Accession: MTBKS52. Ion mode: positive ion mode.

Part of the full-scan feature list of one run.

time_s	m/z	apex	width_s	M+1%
662	144.978	1.6e1	4	-
662	169.974	1.5e1	3	-
663	243.882	1.6e1	10	19
663	112.971	1.0e1	4	-
663	143.959	4.0e1	15	-
664	117.958	1.1e1	5	-
664	186.961	6.0e1	6	-
664	333.238	3.0e1	9	-
666	130.962	3.4e1	8	-
666	113.012	1.7e1	5	-
667	111.977	2.3e1	8	-
667	186.956	5.6e1	4	-
667	111.517	3.5e1	51	-
667	115.962	3.0e1	34	-
667	278.221	2.4e1	3	-
667	505.247	1.1e1	6	-
667	153.988	1.1e1	4	-
668	100.012	1.1e1	3	-
668	243.884	1.4e1	4	-
668	169.972	1.3e1	3	-
668	157.078	1.1e1	10	-
669	291.190	1.5e1	5	-
669	1014.788	1.4e1	5	-
670	1018.759	1.6e1	5	-
670	1358.363	1.0e1	5	-
671	241.884	3.6e1	4	-
671	140.993	2.6e1	3	-
671	1352.715	1.7e1	17	-
673	184.982	3.9e1	20	-
673	117.953	1.5e1	6	-
674	100.012	1.6e1	8	-
674	243.878	1.3e1	6	-
674	101.504	1.0e1	3	-
675	128.950	4.9e1	17	-
676	112.955	1.7e1	6	-
677	182.969	2.9e1	6	-
677	542.320	1.9e1	2	-
677	154.968	1.6e1	5	-
678	241.879	3.1e1	3	-
678	182.960	2.6e1	8	-
678	558.168	2.1e1	6	-
679	143.957	3.6e1	8	-
679	488.229	3.2e1	4	-
679	258.892	1.5e1	5	-
680	633.180	2.1e1	3	-
680	113.015	1.7e1	4	-
680	169.975	1.5e1	5	-
681	223.989	1.6e1	3	-
681	157.997	1.1e1	13	-
681	1015.044	1.6e1	6	-
681	412.202	1.5e1	3	-
681	1353.034	1.2e1	7	-
682	527.230	4.8e1	24	-
682	140.994	2.8e1	7	-
683	559.170	1.5e1	4	-
683	101.070	1.3e1	7	-
683	1357.735	1.0e1	6	-
684	184.986	3.2e1	4	-
684	1353.396	1.0e1	3	-
685	354.266	2.2e1	5	-
685	635.201	3.1e1	7	-
685	241.880	2.8e1	6	-
685	145.938	2.0e1	7	-
685	113.017	1.3e1	3	-
685	460.267	1.3e1	6	-
686	632.186	2.3e1	6	-
686	154.980	2.2e1	5	-
686	619.245	2.0e1	10	-
686	1014.780	1.5e1	12	-
687	532.347	2.4e1	7	-
687	140.954	1.5e1	3	-
687	357.254	1.2e1	4	-
687	141.956	6.1e1	10	-
687	256.910	1.0e1	2	-
688	469.222	4.0e1	3	-
688	633.175	2.7e1	6	-
688	580.279	2.4e1	6	-
688	569.225	1.9e1	4	-
688	1353.011	1.2e1	4	-
688	101.502	1.1e1	2	-
689	452.241	2.2e1	3	-
689	288.625	1.7e1	6	35
689	568.226	1.5e1	4	-
689	1015.056	1.0e1	3	-
689	542.311	4.2e1	6	-
689	130.964	3.4e1	27	-
690	241.884	3.2e1	10	-
690	147.969	1.0e1	2	-
691	115.965	3.0e1	5	-
691	568.217	2.2e1	6	-
691	558.162	2.2e1	13	-
692	139.986	4.8e1	37	-
692	480.288	2.4e1	7	-
692	532.331	2.3e1	6	-
692	505.239	2.0e1	3	-
692	497.292	1.9e1	6	-
692	165.981	1.8e1	12	-
693	354.263	3.9e1	5	-
693	261.216	3.6e1	7	-
693	559.160	2.2e1	7	-
